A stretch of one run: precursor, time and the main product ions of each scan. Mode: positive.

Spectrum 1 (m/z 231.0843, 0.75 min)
peak         Product m/z  int (%)
1            81.070       1
2            84.045       1
3            85.029       1
4            86.060       1
5            86.096       2
6            93.070       1
7            95.049       1
8            95.086       1
9            99.044       1
10           107.049      1
11           107.086      1
12           109.065      1
13           109.101      2
14           110.060      1
15           111.044      2
16           112.076      1
17           123.081      1
18           125.060      1
19           126.895      1
20           127.039      1
21           149.061      1
22           153.055      1
23           157.101      1
24           167.070      2
25           171.117      1
26           173.079      1
27           185.096      1
28           186.128      1
29           195.065      1
30           199.058      3
31           202.123      2
32           213.037      1
33           213.103      1
34           213.125      2
35           214.124      1
36           231.084      100

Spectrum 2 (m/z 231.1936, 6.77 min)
peak         Product m/z  int (%)
1            125.015      9
2            143.026      4
3            171.057      73
4            231.193      100

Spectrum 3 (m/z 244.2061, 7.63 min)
peak         Product m/z  int (%)
1            84.081       11
2            128.071      2
3            144.102      16
4            244.206      100

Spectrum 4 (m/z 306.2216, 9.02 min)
peak         Product m/z  int (%)
1            85.101       1
2            135.080      1
3            169.123      1
4            180.138      1
5            247.207      1
6            271.170      1
7            288.204      1
8            288.269      1
9            289.180      1
10           306.222      100

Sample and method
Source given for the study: environmental samples
MS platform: Q Exactive
Study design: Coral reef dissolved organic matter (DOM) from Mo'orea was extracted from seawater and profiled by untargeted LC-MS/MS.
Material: seawater DOM (PPL extract)
Setting: coral reef, Mo'orea
Method: Q Exactive LC-MS/MS, PPL extract
Data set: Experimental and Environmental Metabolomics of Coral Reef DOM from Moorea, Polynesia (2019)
